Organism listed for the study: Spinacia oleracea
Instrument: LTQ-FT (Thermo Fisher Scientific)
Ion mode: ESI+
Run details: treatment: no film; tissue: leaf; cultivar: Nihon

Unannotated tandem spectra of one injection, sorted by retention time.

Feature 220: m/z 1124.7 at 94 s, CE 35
1106.5=24.24 1105.5=12.74 1067.6=7.64 1066.5=100.00 1065.5=59.28 1038.6=6.65 995.5=8.22 994.6=5.65

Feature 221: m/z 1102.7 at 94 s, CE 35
1084.5=53.81 1044.3=46.17 892.2=13.12 666.2=100.00 665.3=60.06 648.3=31.32 647.2=18.15 608.3=12.27 486.3=25.78 485.2=15.53

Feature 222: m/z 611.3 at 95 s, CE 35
578.2=22.74 450.2=16.87 449.2=100.00 448.2=39.84 437.2=12.22 399.3=14.07 398.1=72.46 397.2=35.45 366.2=14.62 195.1=14.49

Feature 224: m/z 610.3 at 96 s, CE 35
577.1=17.88 449.1=21.75 448.1=100.00 436.1=14.04 398.3=18.15 397.2=77.83 368.1=8.89 365.2=11.63 236.1=7.43 195.1=16.77

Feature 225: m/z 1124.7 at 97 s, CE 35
1106.5=27.34 1105.6=7.40 1067.6=8.34 1066.6=100.00 1065.7=40.70 1038.6=6.08 995.6=8.80

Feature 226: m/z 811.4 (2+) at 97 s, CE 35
1221.4=16.85 1165.5=22.42 1164.5=29.37 788.1=24.85 737.0=100.00 736.2=76.42 722.6=30.25 680.4=68.75 679.7=53.42 666.1=36.40

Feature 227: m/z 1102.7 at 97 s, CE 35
1084.5=32.25 1044.4=34.08 893.4=11.20 666.3=100.00 665.2=73.10 648.2=30.44 647.2=12.62 608.2=16.65 486.2=20.53 485.2=15.22

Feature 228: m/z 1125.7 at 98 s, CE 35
1107.6=23.07 1106.9=19.87 1097.5=5.36 1068.6=7.78 1067.6=100.00 1066.7=57.37 1065.9=6.90 1039.5=5.49 996.6=6.24 995.7=5.95

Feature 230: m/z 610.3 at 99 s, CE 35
577.2=19.90 449.2=27.25 448.2=100.00 436.1=16.04 398.2=23.62 397.2=87.94 368.2=9.69 365.1=12.90 236.1=8.09 195.2=16.42

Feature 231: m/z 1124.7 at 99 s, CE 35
1106.6=30.47 1105.6=14.43 1096.6=4.63 1067.6=7.43 1066.5=100.00 1065.5=61.47 1038.5=6.19 1037.7=4.73 995.6=8.31 994.6=6.43

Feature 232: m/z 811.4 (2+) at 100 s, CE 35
1222.4=9.32 1165.4=22.20 1164.4=10.42 794.0=8.44 788.3=9.53 736.9=100.00 722.9=16.69 680.4=54.15 679.7=17.19 666.1=19.12

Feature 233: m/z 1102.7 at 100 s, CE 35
1084.5=34.11 1044.4=40.77 893.4=8.95 666.3=100.00 665.2=65.33 648.3=22.57 647.2=24.37 608.4=9.37 486.3=18.97 485.4=16.61

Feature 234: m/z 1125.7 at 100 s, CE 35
1107.6=30.52 1106.5=9.86 1068.5=8.94 1067.6=100.00 1066.7=68.12 1065.6=4.01 1039.5=6.63 996.5=9.31 995.5=4.27

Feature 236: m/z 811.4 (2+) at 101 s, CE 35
1165.5=17.10 1164.5=14.84 793.4=13.82 788.1=17.99 737.5=20.73 736.6=100.00 722.7=13.87 680.4=48.58 679.7=24.39 666.1=20.67

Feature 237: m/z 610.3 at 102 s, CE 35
577.2=20.29 449.3=23.35 448.2=100.00 436.2=12.98 398.2=20.48 397.2=80.03 368.2=10.58 365.2=12.77 236.1=8.77 195.1=17.33

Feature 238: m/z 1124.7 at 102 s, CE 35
1106.6=27.95 1105.8=6.35 1067.5=7.49 1066.6=100.00 1065.7=36.11 1038.6=6.95 995.5=9.45

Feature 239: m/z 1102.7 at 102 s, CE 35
1084.4=39.53 1044.3=25.54 666.3=100.00 665.3=67.77 664.6=12.41 648.3=29.59 647.3=21.29 608.4=17.10 486.3=28.00 485.4=14.72

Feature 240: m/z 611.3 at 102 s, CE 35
578.2=27.76 450.2=21.29 449.2=100.00 448.2=43.07 437.2=13.22 399.2=17.75 398.2=87.35 397.2=44.26 366.2=12.15 195.1=17.10

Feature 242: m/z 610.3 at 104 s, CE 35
577.2=17.14 449.2=19.91 448.2=100.00 436.1=13.01 398.3=16.80 397.2=77.44 368.2=8.88 365.2=10.86 236.1=7.46 195.1=14.79

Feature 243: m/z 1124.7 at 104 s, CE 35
1106.6=26.17 1105.7=5.91 1067.7=7.31 1066.6=100.00 1065.7=34.20 1038.6=6.03 995.6=8.33 994.5=4.10

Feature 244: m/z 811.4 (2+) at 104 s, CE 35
1165.5=13.45 1164.5=19.68 788.1=15.94 737.4=13.57 736.5=100.00 722.6=18.08 680.5=41.38 679.8=35.79 666.5=16.54 665.8=11.14

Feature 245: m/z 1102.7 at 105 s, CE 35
1084.6=46.97 1044.4=30.62 892.5=14.14 666.2=100.00 665.2=68.75 648.2=26.34 647.2=15.28 608.3=13.45 486.2=15.21 485.2=15.26

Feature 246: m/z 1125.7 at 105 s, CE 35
1107.5=31.69 1106.6=5.52 1068.6=8.15 1067.5=100.00 1066.7=30.32 1065.9=7.84 1039.6=4.69 996.5=9.48

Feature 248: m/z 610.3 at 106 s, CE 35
577.2=18.14 449.2=20.18 448.2=100.00 436.1=14.27 398.2=19.01 397.2=77.88 368.1=9.89 365.2=11.52 236.3=7.16 195.1=17.05

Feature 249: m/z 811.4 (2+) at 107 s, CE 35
1165.5=14.21 1164.4=17.83 1065.4=9.69 788.4=11.16 737.4=13.76 736.6=100.00 722.6=15.10 680.5=38.09 679.8=35.60 666.1=19.74

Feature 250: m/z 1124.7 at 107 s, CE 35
1106.6=21.79 1067.5=8.65 1066.5=100.00 1065.7=13.95 1038.6=4.15 995.5=8.29

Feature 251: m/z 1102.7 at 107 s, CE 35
1084.6=33.52 1044.3=31.74 893.3=10.52 892.3=13.16 666.3=100.00 665.2=71.53 648.3=14.76 647.3=27.22 486.2=12.72 485.3=13.57

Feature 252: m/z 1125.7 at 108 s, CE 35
1107.6=35.40 1106.5=6.64 1068.6=8.31 1067.6=100.00 1066.8=45.41 1065.8=4.96 1039.5=5.62 996.6=9.51

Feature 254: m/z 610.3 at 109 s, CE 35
578.3=9.31 577.2=15.86 449.3=31.67 448.2=100.00 436.1=13.81 398.2=26.73 397.2=75.05 368.2=9.42 365.2=12.11 195.1=16.35

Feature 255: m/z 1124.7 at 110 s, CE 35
1106.5=26.90 1105.6=13.90 1067.7=6.44 1066.5=100.00 1065.5=63.33 1038.5=6.24 995.5=6.84 994.7=5.90

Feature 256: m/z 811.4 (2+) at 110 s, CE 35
1222.5=11.28 1221.5=11.98 1165.4=16.02 1164.4=19.51 737.4=16.78 736.6=100.00 722.6=20.30 680.5=46.24 679.8=38.28 666.1=24.98

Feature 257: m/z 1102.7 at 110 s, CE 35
1084.5=28.12 1044.2=36.45 893.3=13.29 666.3=100.00 665.2=65.72 648.3=21.04 647.2=18.96 607.2=12.96 486.3=18.90 485.3=17.05

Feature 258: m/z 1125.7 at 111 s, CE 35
1107.6=26.98 1106.7=4.16 1068.7=8.01 1067.6=100.00 1066.9=28.96 1066.1=5.51 1039.7=5.48 996.6=9.27

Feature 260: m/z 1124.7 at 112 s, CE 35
1106.6=27.49 1105.7=9.76 1067.5=8.32 1066.5=100.00 1065.7=53.56 1038.6=7.05 995.6=7.87 994.7=5.27

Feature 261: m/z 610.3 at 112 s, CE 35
577.2=20.80 449.2=22.92 448.2=100.00 436.1=13.26 398.3=19.51 397.3=80.13 368.2=9.12 365.3=11.38 236.2=7.27 195.2=17.05

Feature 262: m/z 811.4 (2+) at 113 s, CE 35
1165.5=22.18 1164.5=21.36 793.6=14.54 788.5=22.07 737.4=36.91 736.6=100.00 722.7=24.19 680.9=20.19 680.1=84.72 666.2=27.51

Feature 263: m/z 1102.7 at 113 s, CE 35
1084.4=50.78 1044.5=41.33 893.3=16.66 666.2=100.00 665.3=81.79 648.1=17.98 647.2=20.02 486.4=14.60 485.5=20.56 339.1=13.27

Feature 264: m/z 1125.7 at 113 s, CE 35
1107.6=27.03 1106.7=12.55 1097.7=4.06 1068.6=8.75 1067.5=100.00 1066.7=49.37 1039.5=5.30 996.5=8.15

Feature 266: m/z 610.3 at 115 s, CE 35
577.2=17.57 449.3=20.73 448.2=100.00 436.1=13.42 398.2=18.87 397.2=79.79 368.2=8.23 365.2=11.50 236.1=7.75 195.1=13.78

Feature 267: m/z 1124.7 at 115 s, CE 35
1106.6=27.10 1105.6=8.47 1067.5=9.15 1066.5=100.00 1065.5=40.94 1038.5=6.19 995.6=7.57

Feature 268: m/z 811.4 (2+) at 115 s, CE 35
1221.5=16.97 1165.5=19.49 1164.4=28.74 788.1=22.11 737.0=80.18 736.3=83.35 722.6=26.78 680.1=100.00 666.5=20.87 665.8=16.93

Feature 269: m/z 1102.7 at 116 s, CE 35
1084.5=44.31 1044.1=34.64 666.2=100.00 665.2=83.20 648.2=35.86 647.2=20.96 608.2=12.10 607.2=15.52 486.3=18.99 485.4=15.77

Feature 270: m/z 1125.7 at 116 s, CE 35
1107.5=28.32 1068.5=8.01 1067.5=100.00 1066.7=15.26 1039.6=5.39 996.6=9.16

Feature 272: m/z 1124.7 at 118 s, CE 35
1106.6=29.49 1105.8=5.51 1067.6=8.12 1066.6=100.00 1065.6=20.81 1038.6=8.50 995.6=8.08

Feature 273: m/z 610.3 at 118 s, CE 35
577.2=18.57 449.2=21.67 448.2=100.00 436.1=13.45 398.2=18.30 397.2=82.71 368.1=10.03 365.3=12.92 236.2=7.65 195.2=15.82

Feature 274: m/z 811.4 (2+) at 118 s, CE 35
1165.5=20.90 1164.5=23.94 788.1=20.25 736.9=100.00 736.3=65.87 723.0=17.60 681.0=17.04 680.1=99.85 666.5=17.44 665.8=16.43

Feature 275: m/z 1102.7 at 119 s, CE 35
1084.5=40.72 1044.3=24.78 666.3=100.00 665.2=57.13 648.4=23.44 647.2=13.89 608.4=6.99 607.2=8.24 486.3=19.26 485.3=12.48

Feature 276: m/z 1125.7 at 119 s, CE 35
1107.6=23.29 1106.8=10.71 1068.6=5.92 1067.5=100.00 1066.5=37.38 1039.6=6.18 996.6=7.46

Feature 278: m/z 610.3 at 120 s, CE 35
578.2=7.89 577.2=16.39 449.2=24.01 448.2=100.00 436.1=13.18 398.2=19.21 397.2=84.08 368.2=10.74 365.2=12.30 195.1=15.53

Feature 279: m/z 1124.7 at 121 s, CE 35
1106.5=25.83 1105.5=15.47 1067.7=6.34 1066.5=100.00 1065.5=71.63 1038.5=5.31 995.5=8.90 994.5=7.17

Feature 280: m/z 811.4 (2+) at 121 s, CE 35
1221.5=9.03 1165.5=13.94 1164.4=17.20 788.0=17.26 737.4=17.47 736.6=100.00 722.7=18.30 680.4=47.90 679.7=30.42 666.1=23.63

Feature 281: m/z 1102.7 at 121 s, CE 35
1084.6=28.64 1044.6=12.30 1043.9=14.79 666.3=100.00 665.3=53.86 648.3=26.25 647.2=10.63 607.2=9.45 486.2=13.79 485.3=9.52

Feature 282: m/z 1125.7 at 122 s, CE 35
1107.6=28.76 1106.7=9.80 1068.7=7.13 1067.6=100.00 1066.6=53.42 1065.7=6.71 1039.7=6.33 1038.6=4.11 996.6=7.95 995.6=5.07

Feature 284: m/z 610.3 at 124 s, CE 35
577.2=17.27 449.2=21.51 448.2=100.00 436.0=14.84 398.2=20.70 397.2=74.90 368.2=8.82 365.2=11.65 236.1=7.80 195.2=14.60

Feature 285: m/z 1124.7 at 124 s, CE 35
1106.5=28.93 1105.6=6.50 1067.6=7.82 1066.6=100.00 1065.7=43.55 1038.5=6.93 995.5=9.84

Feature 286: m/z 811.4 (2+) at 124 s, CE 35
1222.4=15.31 1165.4=28.52 1164.5=14.36 788.2=23.44 737.4=52.39 736.7=100.00 722.7=17.19 680.9=22.40 680.2=61.47 666.2=28.71

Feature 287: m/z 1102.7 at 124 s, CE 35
1084.5=33.25 1044.4=33.06 666.2=100.00 665.2=97.61 648.3=27.05 647.2=24.32 608.3=13.02 607.3=11.88 486.2=24.45 485.3=18.68

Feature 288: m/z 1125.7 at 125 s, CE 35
1107.6=29.47 1106.6=5.55 1068.7=6.05 1067.6=100.00 1066.7=28.25 1039.7=6.12 996.5=9.14

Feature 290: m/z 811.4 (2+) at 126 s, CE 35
1165.4=14.98 1164.4=20.62 788.0=16.52 737.4=15.17 736.6=100.00 723.0=13.13 681.0=11.05 680.1=71.09 666.5=15.93 665.8=11.27

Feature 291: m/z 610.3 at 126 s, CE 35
577.2=19.76 449.2=21.45 448.2=100.00 436.1=13.61 398.2=20.00 397.2=85.45 368.2=9.71 365.3=13.04 236.2=7.53 195.2=16.27

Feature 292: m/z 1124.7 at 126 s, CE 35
1106.5=25.61 1105.5=15.48 1067.5=6.41 1066.5=100.00 1065.5=67.19 1038.6=5.84 995.6=8.94 994.5=6.09

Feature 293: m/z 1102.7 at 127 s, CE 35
1084.4=49.85 1044.5=27.00 893.2=14.22 666.3=100.00 665.2=75.83 648.3=24.15 647.3=16.92 608.4=11.31 607.2=10.18 486.3=27.25

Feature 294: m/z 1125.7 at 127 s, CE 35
1107.5=30.32 1068.5=6.38 1067.5=100.00 1066.7=18.65 1039.6=4.99 996.5=5.57

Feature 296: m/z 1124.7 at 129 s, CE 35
1106.6=26.10 1067.7=10.03 1066.6=100.00 1065.5=14.40 1038.7=6.52 995.5=6.37

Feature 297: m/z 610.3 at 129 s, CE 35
577.2=19.04 449.2=23.78 448.1=100.00 436.1=12.70 398.2=18.80 397.2=79.88 368.2=10.22 365.2=12.07 236.2=7.11 195.1=16.31

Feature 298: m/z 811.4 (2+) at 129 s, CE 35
1165.4=16.03 1164.4=19.43 788.1=15.27 737.4=21.95 736.6=100.00 727.9=10.89 722.6=17.57 681.0=11.86 680.0=75.98 666.1=26.07

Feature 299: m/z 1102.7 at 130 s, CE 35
1084.4=36.94 1044.3=31.96 893.3=10.67 892.4=7.79 666.2=100.00 665.3=68.60 648.3=24.08 647.1=14.16 608.3=9.40 486.2=20.13

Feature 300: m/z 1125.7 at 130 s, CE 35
1107.5=30.59 1068.6=7.10 1067.6=100.00 1066.8=20.37 1039.2=4.04 996.5=7.97

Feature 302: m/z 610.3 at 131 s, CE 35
578.3=8.66 577.2=19.34 449.2=24.01 448.2=100.00 436.1=12.46 398.2=23.07 397.2=79.10 368.2=8.93 365.3=10.86 195.1=16.24

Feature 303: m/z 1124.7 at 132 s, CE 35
1106.5=28.05 1105.5=22.78 1067.6=5.57 1066.6=100.00 1065.5=96.92 1038.6=6.10 1037.5=5.44 995.5=8.41 994.5=8.26 863.5=4.21

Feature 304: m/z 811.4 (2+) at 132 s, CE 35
1165.4=16.11 1164.4=18.43 788.4=11.00 737.5=15.04 736.6=100.00 723.0=12.45 681.0=13.66 680.0=64.60 666.5=17.18 665.7=10.57

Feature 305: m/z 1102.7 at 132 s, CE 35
1084.6=32.01 1044.3=31.67 666.2=100.00 665.3=77.20 648.2=18.53 647.2=15.33 607.3=12.78 486.3=17.25 485.2=13.87 339.2=11.68

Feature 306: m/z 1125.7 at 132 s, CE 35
1107.5=29.44 1068.6=7.17 1067.6=100.00 1066.6=23.36 1039.6=5.42 996.5=7.66 995.7=4.28

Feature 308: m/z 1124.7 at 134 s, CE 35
1106.6=29.54 1096.6=4.17 1067.6=10.91 1066.5=100.00 1065.7=20.12 1038.5=6.32 995.5=6.42

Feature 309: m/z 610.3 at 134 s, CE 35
577.2=17.83 449.3=20.13 448.2=100.00 436.1=11.66 398.3=18.80 397.2=76.37 368.2=8.33 365.2=11.23 236.2=7.02 195.1=15.17

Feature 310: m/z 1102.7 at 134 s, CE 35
1084.5=32.59 1044.4=21.45 893.4=8.36 860.3=7.39 666.2=100.00 665.2=61.47 648.4=26.71 647.2=14.95 486.4=13.45 485.5=15.53

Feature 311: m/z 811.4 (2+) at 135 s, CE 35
1221.4=10.53 1165.5=14.64 1164.5=19.47 788.5=9.14 737.5=14.50 736.5=100.00 722.6=16.15 680.4=43.38 679.7=33.67 666.1=21.98

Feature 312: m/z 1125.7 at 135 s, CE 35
1107.5=28.69 1097.5=4.11 1068.5=6.80 1067.5=100.00 1066.6=14.48 1039.4=4.38 996.5=7.56

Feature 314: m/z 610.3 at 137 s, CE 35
577.2=18.18 449.2=20.47 448.2=100.00 436.1=12.46 398.3=17.98 397.2=75.20 368.2=9.28 365.2=11.65 236.1=7.24 195.1=15.44

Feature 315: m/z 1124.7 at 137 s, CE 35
1106.6=27.69 1067.6=9.11 1066.5=100.00 1065.6=19.52 1038.5=6.26 995.5=7.97 864.4=4.01

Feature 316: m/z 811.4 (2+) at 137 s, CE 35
1165.5=24.33 1164.5=34.55 788.1=25.37 736.9=100.00 736.2=86.77 722.6=28.22 680.4=67.48 679.8=55.27 666.5=22.17 665.8=19.17

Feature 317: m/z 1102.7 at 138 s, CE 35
1084.5=32.28 1044.5=21.97 666.2=100.00 665.2=44.46 648.3=20.52 647.2=8.33 608.2=14.05 486.3=10.38 485.2=11.10 339.2=5.81

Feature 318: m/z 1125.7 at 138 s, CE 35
1107.5=30.98 1106.5=5.35 1068.6=11.14 1067.6=100.00 1066.7=36.99 1039.6=6.43 996.5=8.69 995.8=4.80 865.5=4.67

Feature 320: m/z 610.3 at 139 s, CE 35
577.2=18.68 449.2=22.08 448.2=100.00 436.1=12.67 398.2=19.42 397.2=79.93 368.1=9.09 365.2=10.68 236.2=7.32 195.1=16.39

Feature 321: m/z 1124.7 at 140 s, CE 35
1106.6=24.83 1105.5=9.99 1067.6=6.00 1066.6=100.00 1065.6=54.20 1038.5=6.44 995.5=8.04 994.5=5.23

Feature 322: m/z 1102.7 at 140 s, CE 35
1084.5=35.91 1044.4=26.29 666.3=100.00 665.3=84.67 648.3=27.69 647.2=30.10 608.3=18.46 486.2=14.10 485.2=13.34 339.0=16.13

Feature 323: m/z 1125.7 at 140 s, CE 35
1107.6=27.39 1106.8=10.24 1068.6=6.92 1067.6=100.00 1066.7=45.90 1039.6=8.56 996.6=8.13 995.7=5.48

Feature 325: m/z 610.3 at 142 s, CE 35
577.2=19.03 449.1=22.00 448.1=100.00 436.1=13.76 398.2=18.53 397.2=80.96 368.1=10.03 365.2=12.56 236.3=7.39 195.1=15.39

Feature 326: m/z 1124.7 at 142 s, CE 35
1106.6=25.61 1105.6=14.37 1067.6=6.54 1066.6=100.00 1065.5=68.65 1038.5=6.19 1037.6=4.19 995.5=6.86 994.6=6.83

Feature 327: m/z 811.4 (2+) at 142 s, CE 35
1221.5=9.05 1165.5=19.95 1164.4=17.16 788.5=11.67 737.4=17.37 736.6=100.00 723.0=14.42 680.4=43.41 679.8=30.98 666.1=21.74

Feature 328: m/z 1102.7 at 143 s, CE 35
1084.7=25.66 1044.3=20.36 893.3=9.94 666.3=100.00 665.2=69.04 648.2=18.46 647.3=19.98 608.4=8.44 486.3=21.50 485.2=15.11

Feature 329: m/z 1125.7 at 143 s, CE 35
1107.7=26.25 1106.9=14.11 1068.6=8.72 1067.6=100.00 1066.8=55.62 1065.6=4.96 1039.7=6.64 996.5=8.64 995.5=5.65

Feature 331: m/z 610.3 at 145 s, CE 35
577.2=17.88 449.2=23.29 448.2=100.00 436.1=12.56 398.2=19.06 397.2=77.10 368.2=9.61 365.2=14.62 236.3=8.33 195.1=16.38

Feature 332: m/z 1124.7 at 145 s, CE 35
1106.5=30.37 1105.5=8.76 1067.6=7.06 1066.6=100.00 1065.6=48.41 1038.6=6.01 995.5=8.67 994.6=4.86

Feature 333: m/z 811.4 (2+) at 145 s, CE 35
1165.5=19.80 1164.7=12.98 793.7=10.13 788.4=18.16 737.5=37.30 736.7=100.00 722.7=15.05 681.0=17.30 680.2=55.27 666.2=24.98

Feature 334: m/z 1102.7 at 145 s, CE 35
1084.5=39.62 1044.5=27.71 1043.8=14.07 891.8=9.23 666.2=100.00 665.2=72.31 648.3=26.00 647.3=21.25 486.3=12.41 485.4=14.56

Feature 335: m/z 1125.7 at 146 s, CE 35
1107.6=25.22 1106.7=7.17 1068.6=6.37 1067.5=100.00 1066.5=37.45 1039.6=5.23 996.5=7.89

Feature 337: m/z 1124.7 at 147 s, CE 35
1106.6=27.59 1105.6=9.89 1096.5=4.09 1067.5=7.56 1066.6=100.00 1065.6=44.68 1038.6=6.09 995.5=9.66 994.5=4.05

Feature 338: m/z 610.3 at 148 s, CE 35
577.2=18.12 449.2=19.87 448.2=100.00 436.1=13.18 398.2=18.54 397.2=77.69 368.2=9.39 365.2=11.85 236.2=6.38 195.1=16.02

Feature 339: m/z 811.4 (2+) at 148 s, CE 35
1221.4=11.07 1165.5=14.99 1164.5=22.78 737.3=20.76 736.5=100.00 722.7=16.80 680.3=36.50 679.7=35.62 666.5=13.77 665.8=11.33

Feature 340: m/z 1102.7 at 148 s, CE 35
1084.5=35.18 1044.2=33.57 893.2=12.79 666.3=100.00 665.2=57.76 648.2=17.10 647.2=20.09 608.4=8.45 486.2=15.08 485.3=12.92

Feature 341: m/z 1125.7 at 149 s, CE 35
1107.5=32.91 1068.7=8.86 1067.6=100.00 1066.8=20.87 1066.0=4.52 1039.6=6.45 996.6=10.54

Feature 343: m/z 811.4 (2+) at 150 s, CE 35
1165.4=14.76 1164.5=20.84 788.1=17.00 737.4=16.60 736.6=100.00 723.0=11.53 680.9=12.85 680.0=68.02 666.5=17.58 665.8=11.58

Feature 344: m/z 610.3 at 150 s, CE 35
578.3=13.46 577.2=19.92 449.2=37.28 448.2=100.00 436.1=15.76 398.3=25.32 397.2=74.22 368.1=8.58 365.1=13.99 195.0=17.07

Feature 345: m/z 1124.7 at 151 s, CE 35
1106.5=25.85 1105.5=18.10 1067.7=6.02 1066.6=100.00 1065.5=76.51 1038.6=6.09 1037.6=4.24 995.5=8.45 994.6=7.98

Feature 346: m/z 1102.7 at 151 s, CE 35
1084.5=46.00 1044.3=30.49 893.4=10.03 666.3=100.00 665.2=56.88 648.2=23.72 647.3=16.28 608.2=9.31 486.2=22.07 485.3=14.39

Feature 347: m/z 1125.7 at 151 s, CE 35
1107.6=30.52 1106.7=8.27 1097.5=4.81 1068.5=9.00 1067.5=100.00 1066.6=42.82 1065.7=5.37 1039.6=6.98 996.5=9.19 995.5=4.93

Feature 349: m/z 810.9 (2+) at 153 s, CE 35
1221.5=18.23 1165.4=13.66 1164.4=31.86 788.0=25.54 737.5=15.31 736.9=42.72 736.2=91.99 723.0=19.80 680.0=100.00 665.8=18.65

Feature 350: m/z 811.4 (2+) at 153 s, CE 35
1165.5=20.07 1164.4=32.67 788.0=26.46 737.0=100.00 736.3=98.73 722.6=31.69 680.8=17.47 680.0=97.27 666.5=22.90 665.8=21.47

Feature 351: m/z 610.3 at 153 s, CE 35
577.3=19.73 449.2=23.21 448.2=100.00 436.1=14.32 398.2=19.30 397.2=84.03 368.1=10.68 365.2=12.11 236.2=7.50 195.1=14.86

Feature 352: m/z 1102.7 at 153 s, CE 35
1084.7=25.85 1044.5=30.52 666.2=100.00 665.2=66.70 648.3=23.93 647.2=18.27 608.3=11.79 607.2=8.47 486.2=19.09 485.3=12.54

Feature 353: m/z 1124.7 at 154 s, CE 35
1106.6=26.15 1105.6=9.87 1067.5=9.23 1066.5=100.00 1065.5=45.68 1038.5=6.09 995.6=7.53 994.6=5.41

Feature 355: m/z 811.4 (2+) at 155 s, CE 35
1222.5=10.14 1165.5=15.14 1164.5=20.31 788.5=13.49 737.4=21.03 736.5=100.00 722.6=18.52 680.9=13.11 680.1=65.92 666.0=23.86

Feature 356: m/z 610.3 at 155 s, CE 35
578.3=7.09 577.2=17.91 449.3=21.12 448.2=100.00 436.1=12.66 398.2=18.48 397.2=79.93 368.2=10.06 365.2=11.48 195.1=14.40

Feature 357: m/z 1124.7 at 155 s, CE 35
1106.6=22.36 1067.6=10.99 1066.4=100.00 1038.6=4.86 995.5=6.22

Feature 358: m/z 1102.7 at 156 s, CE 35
1084.5=39.62 1044.4=34.67 666.2=100.00 665.2=61.52 648.3=26.49 647.3=20.80 607.4=9.55 487.2=7.59 486.2=23.58 485.3=11.41

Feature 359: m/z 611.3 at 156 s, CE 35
578.2=24.10 450.2=17.83 449.2=100.00 448.1=40.09 437.1=13.82 399.2=15.69 398.2=74.27 397.2=33.69 366.2=12.90 195.1=14.75

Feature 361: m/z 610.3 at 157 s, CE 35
578.3=7.98 577.2=20.40 449.3=25.20 448.2=100.00 436.2=13.34 398.2=20.15 397.1=78.37 368.1=7.80 365.2=12.56 195.1=15.22
